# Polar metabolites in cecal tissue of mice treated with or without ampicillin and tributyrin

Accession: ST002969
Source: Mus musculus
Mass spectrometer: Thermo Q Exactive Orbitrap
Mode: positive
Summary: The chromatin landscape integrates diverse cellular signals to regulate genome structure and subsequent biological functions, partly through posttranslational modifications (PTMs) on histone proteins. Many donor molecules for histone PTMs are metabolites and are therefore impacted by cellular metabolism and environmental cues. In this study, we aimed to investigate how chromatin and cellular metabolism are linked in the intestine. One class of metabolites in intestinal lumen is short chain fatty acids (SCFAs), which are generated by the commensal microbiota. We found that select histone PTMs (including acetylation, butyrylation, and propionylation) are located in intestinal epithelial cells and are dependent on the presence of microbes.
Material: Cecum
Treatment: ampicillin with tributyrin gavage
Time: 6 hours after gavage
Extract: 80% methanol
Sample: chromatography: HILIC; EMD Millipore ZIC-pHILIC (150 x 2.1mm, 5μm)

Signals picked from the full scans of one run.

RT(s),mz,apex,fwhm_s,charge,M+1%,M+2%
280,578.418,1.0e5,26,-,-,-
280,581.437,1.0e5,37,-,-,-
280,817.576,6.9e4,24,-,-,-
280,531.291,6.3e4,18,-,-,-
280,845.608,5.8e4,35,-,-,-
281,258.116,5.9e4,29,-,-,-
281,719.570,3.4e5,48,1,41,-
281,834.527,9.3e4,39,-,-,-
281,663.453,7.3e4,101,-,-,-
281,554.287,7.1e4,22,-,-,-
283,428.374,2.2e5,27,1,27,-
283,260.132,1.1e5,22,-,-,-
283,302.305,7.5e4,16,1,23,-
283,552.402,4.6e5,20,1,29,-
283,786.527,1.8e5,17,1,43,-
283,763.531,1.6e5,20,-,-,-
283,566.454,1.2e5,35,1,40,-
283,811.530,8.1e4,28,-,-,-
283,622.393,7.7e4,13,-,-,-
283,528.272,6.8e4,13,-,-,-
283,453.376,5.4e4,11,-,-,-
285,426.358,5.1e5,16,1,27,-
285,124.087,3.4e5,22,1,7,-
285,190.144,2.5e5,72,-,-,-
285,139.112,1.2e5,16,-,-,-
285,530.287,2.6e5,18,-,-,-
285,508.303,2.2e5,15,-,-,-
285,448.342,1.7e5,16,-,-,-
285,722.588,1.6e5,42,-,-,-
285,572.370,1.0e5,13,-,-,-
285,592.470,7.8e4,31,-,-,-
285,734.271,7.7e4,13,-,-,-
285,846.619,6.4e4,28,-,-,-
287,424.342,4.6e5,14,1,29,-
287,64.016,3.7e5,24,-,-,-
287,206.139,3.0e5,15,1,9,-
287,126.022,1.4e5,14,-,-,-
287,282.137,9.5e4,11,-,-,-
287,125.107,7.1e4,75,-,-,-
287,244.100,5.6e4,38,-,-,-
287,264.127,5.0e4,11,-,-,-
287,538.386,4.3e5,16,1,42,-
287,598.431,3.2e5,13,1,42,-
287,570.356,1.6e5,11,-,-,-
287,548.406,1.4e5,13,-,-,-
287,446.326,1.2e5,7,-,-,-
287,558.345,1.2e5,11,-,-,-
287,562.327,1.2e5,9,-,-,-
288,60.045,5.0e5,277,-,-,-
288,331.205,2.3e5,9,1,19,-
288,335.212,7.6e4,11,-,-,-
288,128.107,6.8e4,13,-,-,-
288,146.118,6.8e4,13,-,-,-
288,422.326,6.5e4,11,-,-,-
288,371.327,6.2e4,11,-,-,-
288,87.100,5.7e4,210,-,-,-
288,279.170,5.1e4,11,-,-,-
289,546.356,6.4e5,13,1,31,-
289,482.294,5.7e5,7,1,29,-
289,500.304,4.9e5,9,1,34,-
289,550.386,3.2e5,16,-,-,-
289,548.371,3.0e5,14,1,30,-
289,506.361,2.4e5,14,-,-,-
289,540.335,1.3e5,9,-,-,-
290,398.326,5.4e5,9,1,22,-
290,125.071,3.1e5,20,-,-,-
290,240.102,2.2e5,7,-,-,-
290,396.311,1.6e5,9,1,20,-
290,72.976,1.2e5,7,-,-,-
290,245.186,1.2e5,9,-,-,-
290,142.123,1.1e5,9,-,-,-
290,386.326,8.0e4,9,-,-,-
290,80.049,7.4e4,125,-,-,-
290,183.113,5.6e4,9,-,-,-
290,79.041,5.5e4,7,-,-,-
290,394.295,5.5e4,7,-,-,-
290,508.376,6.9e5,11,1,28,-
290,556.330,6.8e5,11,1,40,-
290,518.323,6.7e5,9,1,46,-
290,542.324,6.4e5,11,1,32,-
290,478.330,3.1e5,7,-,-,-
290,573.356,2.2e5,11,-,-,-
290,536.303,1.9e5,7,-,-,-
290,536.371,1.9e5,13,-,-,-
290,534.295,1.9e5,7,-,-,-
290,515.286,1.6e5,13,-,-,-
290,506.324,1.4e5,9,-,-,-
290,453.343,1.2e5,20,-,-,-
292,222.092,5.9e5,9,-,-,-
292,370.295,4.3e5,7,1,20,-
292,344.280,3.9e5,9,1,20,-
292,83.060,3.7e5,426,-,-,-
292,220.100,3.3e5,9,1,10,-
292,148.097,3.1e5,9,-,-,-
292,231.170,2.7e5,9,-,-,-
292,161.092,2.5e5,9,-,-,-
292,343.295,2.3e5,7,1,15,-
292,124.052,2.2e5,9,-,-,-
292,113.071,2.2e5,9,-,-,-
292,247.167,1.9e5,9,-,-,-
